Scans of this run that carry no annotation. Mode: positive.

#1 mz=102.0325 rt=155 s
M (15–50 %)	88.021
S (> 50 %)	79.016 97.029

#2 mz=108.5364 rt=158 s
M (15–50 %)	89.076
S (> 50 %)	87.003 89.962 96.007 98.012 100.115

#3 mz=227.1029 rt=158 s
M (15–50 %)	120.977 159.052 160.054 177.049 183.078 209.125 209.145 220.124 225.066
S (> 50 %)	227.100

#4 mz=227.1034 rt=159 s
M (15–50 %)	111.084 133.099 141.071 185.019 185.986 186.021 189.043 205.089 205.133
S (> 50 %)	227.102

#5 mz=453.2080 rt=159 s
W (≤ 15 %)	313.122
M (15–50 %)	123.116 231.992 291.971 308.151 336.996 392.840 410.884 451.209
S (> 50 %)	453.209

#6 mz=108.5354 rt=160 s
M (15–50 %)	97.514 100.826
S (> 50 %)	87.005 98.510

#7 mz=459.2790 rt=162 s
M (15–50 %)	89.058 133.118 177.022 177.111 221.137 239.151 283.173 321.818
S (> 50 %)	133.085 459.281

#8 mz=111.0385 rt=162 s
W (≤ 15 %)	79.013
M (15–50 %)	79.045 97.980 99.962 102.028
S (> 50 %)	87.005 91.028 94.061 97.044 99.010

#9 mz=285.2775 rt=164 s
S (> 50 %)	85.102 93.054 113.066 125.096 133.966 165.090 179.142 227.035 256.097 258.089

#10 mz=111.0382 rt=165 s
M (15–50 %)	79.015 86.996 95.024 97.028 105.066
S (> 50 %)	88.024 96.011 99.011 105.009 111.035

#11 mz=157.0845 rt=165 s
S (> 50 %)	83.084 83.100 97.103 129.972 139.000 146.025 149.016 155.066

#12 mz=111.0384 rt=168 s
W (≤ 15 %)	108.035
M (15–50 %)	77.998 87.000 88.023 99.853 100.010 101.008 108.021
S (> 50 %)	99.013

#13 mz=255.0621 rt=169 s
S (> 50 %)	81.029 84.042 101.060 172.098 199.097 219.140 237.214 245.092 245.117 255.066

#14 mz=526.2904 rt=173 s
M (15–50 %)	99.042 229.010 283.152 300.015 399.106 401.217 444.238 466.100 479.783
S (> 50 %)	526.293

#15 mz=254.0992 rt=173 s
M (15–50 %)	81.069 97.996 105.074 120.077 123.076 133.088 172.094 230.080 249.040
S (> 50 %)	254.099

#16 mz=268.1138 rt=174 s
S (> 50 %)	79.053 93.067 101.056 115.070 137.125 171.988 175.992 186.110 187.069 268.113

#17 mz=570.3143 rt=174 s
W (≤ 15 %)	125.035 195.095 249.122 267.112 331.081 342.908 353.188 424.219 568.086
S (> 50 %)	570.316

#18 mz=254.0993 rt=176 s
M (15–50 %)	88.047 93.069 111.077 123.080 146.094 169.986 194.075
S (> 50 %)	172.092 239.149 254.099

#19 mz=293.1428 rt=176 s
M (15–50 %)	91.066 132.068 159.945 198.097 207.026 227.098 234.884 239.095
S (> 50 %)	166.088 293.142

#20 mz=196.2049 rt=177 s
W (≤ 15 %)	125.960 140.946 160.119 171.965
M (15–50 %)	109.100 114.126 123.084 167.114
S (> 50 %)	196.205

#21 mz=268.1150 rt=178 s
M (15–50 %)	111.115 160.086 173.101 173.127 223.092 251.180 266.096
S (> 50 %)	101.060 186.110 268.112

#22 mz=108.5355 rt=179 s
M (15–50 %)	98.981
S (> 50 %)	77.995 87.002

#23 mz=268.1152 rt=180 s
M (15–50 %)	137.062 163.005 165.092 202.068 208.088 212.123 227.913
S (> 50 %)	172.097 186.110 268.115

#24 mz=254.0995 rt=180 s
M (15–50 %)	98.985 110.066 137.134 172.126 195.102 203.078 224.127 235.094
S (> 50 %)	172.097 254.100

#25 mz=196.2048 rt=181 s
M (15–50 %)	113.964 151.113 155.001 160.965 163.071 168.064 171.952 174.984 190.994
S (> 50 %)	196.204

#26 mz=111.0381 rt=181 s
W (≤ 15 %)	101.066
M (15–50 %)	87.000 96.009 99.013 100.109 106.114
S (> 50 %)	88.024 97.028 111.040

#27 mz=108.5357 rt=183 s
M (15–50 %)	90.952
S (> 50 %)	77.997 87.002 96.007 97.870 107.027

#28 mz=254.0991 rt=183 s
M (15–50 %)	172.058 173.098 194.080 195.109 219.058 221.069 235.179 235.997
S (> 50 %)	172.096 254.099

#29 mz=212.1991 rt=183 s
M (15–50 %)	95.049 115.006 130.120 175.947 192.069 193.986 194.945 196.118
S (> 50 %)	130.083 212.199

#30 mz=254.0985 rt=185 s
M (15–50 %)	166.996
S (> 50 %)	125.064 151.071 172.095 173.098 191.104 194.080 213.091 219.049 239.153

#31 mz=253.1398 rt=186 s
M (15–50 %)	133.963 143.082 161.096 167.104 172.101 193.079 195.112 211.011 213.925
S (> 50 %)	253.139

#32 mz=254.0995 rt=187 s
M (15–50 %)	194.069 195.079 214.009 254.101
S (> 50 %)	98.989 151.103 172.096 187.058 211.932 217.194

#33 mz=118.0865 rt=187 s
W (≤ 15 %)	107.017
M (15–50 %)	100.000 112.975
S (> 50 %)	118.085

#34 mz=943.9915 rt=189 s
M (15–50 %)	258.111 332.127 574.248 603.208 613.144 652.410 667.794 787.930 822.012
S (> 50 %)	943.988

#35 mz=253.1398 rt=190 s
W (≤ 15 %)	83.021 87.042 111.052 123.078 158.103 169.986 202.164 213.117 237.211
S (> 50 %)	253.138

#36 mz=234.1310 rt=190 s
M (15–50 %)	115.966 123.080 128.039 171.105 173.014 173.079 173.103 215.127 216.055
S (> 50 %)	217.108

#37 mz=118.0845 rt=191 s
M (15–50 %)	106.030 112.967
S (> 50 %)	118.086

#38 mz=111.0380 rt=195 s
M (15–50 %)	101.128
S (> 50 %)	87.002 99.014 100.032 104.037 111.035

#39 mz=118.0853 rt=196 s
M (15–50 %)	113.964
S (> 50 %)	118.086

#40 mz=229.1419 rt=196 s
S (> 50 %)	103.040 109.100 119.088 127.109 159.991 173.122 176.008 184.173 187.983 199.067

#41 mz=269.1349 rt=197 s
M (15–50 %)	100.081 123.085 127.085 152.981 167.078 168.115 177.128 186.110 197.100
S (> 50 %)	269.138

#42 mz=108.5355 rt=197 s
S (> 50 %)	81.033 87.004 90.947 98.012

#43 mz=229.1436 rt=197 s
M (15–50 %)	103.040 109.104 140.104 157.993 164.116 173.111 184.170 200.103 216.088
S (> 50 %)	229.140

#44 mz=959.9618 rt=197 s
M (15–50 %)	467.243 516.041 631.238 667.388 727.036 875.721 958.053
S (> 50 %)	729.144 741.705 959.959

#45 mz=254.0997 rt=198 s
M (15–50 %)	111.044 166.093 213.010 226.132 231.941 238.103 239.151
S (> 50 %)	237.204 251.215 254.102

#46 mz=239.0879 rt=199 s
W (≤ 15 %)	125.964 155.028 158.085 161.056 173.093 176.150 210.981 233.068
M (15–50 %)	172.090
S (> 50 %)	239.087

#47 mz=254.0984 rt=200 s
M (15–50 %)	87.042 135.977 143.109 157.025 173.101 193.046 213.107 215.113 249.102
S (> 50 %)	172.094

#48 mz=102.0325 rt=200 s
S (> 50 %)	79.016 88.022 97.026

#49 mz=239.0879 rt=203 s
W (≤ 15 %)	83.086 115.077 138.989
M (15–50 %)	95.082 148.149 172.108 220.136 223.122
S (> 50 %)	239.089

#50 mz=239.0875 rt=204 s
M (15–50 %)	95.082 123.078 137.059 155.995 179.051 181.113 198.005 221.101 221.229
S (> 50 %)	239.086

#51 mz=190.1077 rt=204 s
M (15–50 %)	87.046 99.079 116.068 150.954 155.103 171.097 173.999 184.136
S (> 50 %)	130.085 173.117

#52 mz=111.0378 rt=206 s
W (≤ 15 %)	99.882
M (15–50 %)	96.013 99.115 101.116
S (> 50 %)	79.018 87.003 88.023 97.024 99.012

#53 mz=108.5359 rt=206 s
M (15–50 %)	96.007 96.020
S (> 50 %)	77.996 87.005

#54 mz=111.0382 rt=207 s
M (15–50 %)	88.025 90.946 96.009 111.041
S (> 50 %)	97.028 99.011

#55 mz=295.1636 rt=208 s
S (> 50 %)	158.115 161.064 168.154 172.095 190.044 205.054 210.023 213.169 255.035 284.183

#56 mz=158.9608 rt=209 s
M (15–50 %)	118.079 139.982 151.999
S (> 50 %)	113.966 115.087 128.954 131.112 131.976 141.960 148.975

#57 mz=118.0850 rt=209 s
W (≤ 15 %)	116.000
M (15–50 %)	88.976 102.984
S (> 50 %)	118.085

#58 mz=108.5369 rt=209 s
M (15–50 %)	79.876
S (> 50 %)	78.000 87.007 89.950 97.011 98.010 98.051 106.032

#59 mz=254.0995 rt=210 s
M (15–50 %)	97.114 98.986 112.988 127.051 154.042 193.051 234.936 237.223
S (> 50 %)	172.098 176.063

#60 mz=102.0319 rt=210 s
M (15–50 %)	79.019
S (> 50 %)	88.022 97.028

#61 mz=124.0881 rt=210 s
M (15–50 %)	82.017 106.010
S (> 50 %)	78.939 88.024 88.957 91.024 95.043 97.062 100.032 101.030

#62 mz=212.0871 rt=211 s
M (15–50 %)	95.047 130.087 168.949 169.958 172.970 184.076 195.070 195.129
S (> 50 %)	194.943 212.087

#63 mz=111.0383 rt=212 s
M (15–50 %)	79.020 87.003 88.020 100.033 106.032 109.040
S (> 50 %)	96.010 97.027 99.013

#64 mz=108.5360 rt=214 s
M (15–50 %)	89.960
S (> 50 %)	87.005 96.007

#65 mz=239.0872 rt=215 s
W (≤ 15 %)	83.086 97.101 109.102 114.102 161.081 173.077 199.218 220.092 221.140
S (> 50 %)	239.090

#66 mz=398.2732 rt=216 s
W (≤ 15 %)	89.063 134.088 177.118 205.145 245.064 381.249
M (15–50 %)	129.090 147.100 173.119
S (> 50 %)	398.274

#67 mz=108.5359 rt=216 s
S (> 50 %)	87.003 88.026 90.945 97.028 98.016

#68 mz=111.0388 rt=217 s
W (≤ 15 %)	88.963
M (15–50 %)	79.018 87.004 96.011 99.016 106.036 111.040
S (> 50 %)	88.022 97.031 100.014

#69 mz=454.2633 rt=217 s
M (15–50 %)	150.027 155.067 217.110 217.135 261.135 376.006
S (> 50 %)	173.079 417.222 437.237 454.266

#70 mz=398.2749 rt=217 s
W (≤ 15 %)	89.059 159.077 200.945 247.023 343.185 367.033
M (15–50 %)	147.102 358.076 381.252
S (> 50 %)	398.277

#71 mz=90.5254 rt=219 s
M (15–50 %)	90.524
S (> 50 %)	79.016 88.022

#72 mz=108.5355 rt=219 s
S (> 50 %)	97.015 97.992 106.036

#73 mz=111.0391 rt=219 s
W (≤ 15 %)	105.973
M (15–50 %)	79.016 87.005 96.007 97.025 99.004 100.004 100.030
S (> 50 %)	88.021 111.040

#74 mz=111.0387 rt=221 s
W (≤ 15 %)	98.868 108.888
M (15–50 %)	79.016 87.007 99.028 108.017
S (> 50 %)	88.024 97.028 99.013 100.033

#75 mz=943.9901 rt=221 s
M (15–50 %)	181.055 349.199 407.000 517.261 716.658 759.279 811.978 884.307 941.322
S (> 50 %)	943.994

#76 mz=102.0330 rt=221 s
M (15–50 %)	79.022 97.028
S (> 50 %)	88.021 90.024

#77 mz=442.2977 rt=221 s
W (≤ 15 %)	169.068 173.129 174.124 236.156 337.040 425.267
M (15–50 %)	103.075 103.091 147.099
S (> 50 %)	442.303

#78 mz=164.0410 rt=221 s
M (15–50 %)	127.094 135.047 149.070
S (> 50 %)	83.084 107.046 128.097 128.981 143.061

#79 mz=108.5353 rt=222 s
M (15–50 %)	80.013 97.534 98.692
S (> 50 %)	98.510

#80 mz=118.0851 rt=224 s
M (15–50 %)	99.946
S (> 50 %)	118.084

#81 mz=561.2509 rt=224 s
M (15–50 %)	172.092 249.089 293.883 387.245 464.698 510.510 519.003 521.102 561.249
S (> 50 %)	140.068

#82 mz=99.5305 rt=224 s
M (15–50 %)	79.015 79.030 88.022 92.910 97.007
S (> 50 %)	97.027

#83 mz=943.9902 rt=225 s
M (15–50 %)	140.903 233.077 372.062 436.915 554.194 562.702 700.155 831.300 895.943
S (> 50 %)	943.991

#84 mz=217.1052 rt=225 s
M (15–50 %)	93.069 112.047 125.093 126.098 135.077 144.102 173.080 186.088 196.088
S (> 50 %)	217.103

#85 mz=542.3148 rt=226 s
M (15–50 %)	155.068 161.056 177.112 217.104 219.894 392.115 472.928 519.501
S (> 50 %)	173.081 542.322

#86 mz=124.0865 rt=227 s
M (15–50 %)	81.013
S (> 50 %)	82.029 124.090

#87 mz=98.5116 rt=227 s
W (≤ 15 %)	82.029
M (15–50 %)	80.994 87.002
S (> 50 %)	88.023

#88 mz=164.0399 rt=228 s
M (15–50 %)	117.054 140.981
S (> 50 %)	95.057 107.046 145.063 164.039

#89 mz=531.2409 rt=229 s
W (≤ 15 %)	133.086 173.113 229.158 258.162 338.165 352.210 379.414 498.486
M (15–50 %)	378.102
S (> 50 %)	531.236

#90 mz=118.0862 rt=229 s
W (≤ 15 %)	99.002
M (15–50 %)	103.977 111.969
S (> 50 %)	118.084

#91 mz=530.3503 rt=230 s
W (≤ 15 %)	103.072 129.089 130.098 154.087 177.114 199.120 271.018 316.119 513.321
S (> 50 %)	530.353

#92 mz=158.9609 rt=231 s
S (> 50 %)	113.962 126.002 141.089 141.957 143.104 158.964

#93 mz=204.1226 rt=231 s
M (15–50 %)	113.096 144.095 162.997 181.046 185.926 187.131
S (> 50 %)	89.939 130.083 162.009 191.024

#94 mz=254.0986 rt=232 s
M (15–50 %)	152.897 173.098 185.081 194.077 195.117 212.004 212.070 235.945
S (> 50 %)	172.093 254.101

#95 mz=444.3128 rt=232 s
M (15–50 %)	131.093 131.121 147.097 165.113 188.868 198.108 293.937 310.160 372.165
S (> 50 %)	444.318

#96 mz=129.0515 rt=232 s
M (15–50 %)	88.019 101.066
S (> 50 %)	79.015 86.058 97.996 106.961

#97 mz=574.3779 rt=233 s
M (15–50 %)	133.085 133.984 147.098 191.106 199.123 264.949 352.904 411.189
S (> 50 %)	103.075 574.380

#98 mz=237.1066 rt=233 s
M (15–50 %)	95.082 105.033 109.060 135.112 157.097 217.038
S (> 50 %)	177.022 237.110

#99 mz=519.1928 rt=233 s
W (≤ 15 %)	156.080 300.032 402.768 426.035 433.258 498.490 517.328
M (15–50 %)	238.953 355.021
S (> 50 %)	519.196

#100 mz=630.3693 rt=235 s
M (15–50 %)	99.077 219.099 439.250 535.969 545.965
S (> 50 %)	137.060 155.073 239.086 476.172 630.371

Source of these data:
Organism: Homo sapiens
MS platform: maXis
Treatment: personal products before study
Material: skin swab, Face
Method: C18 positive ESI, maXis Q-TOF
Time: week 0
Clinical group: healthy
Project: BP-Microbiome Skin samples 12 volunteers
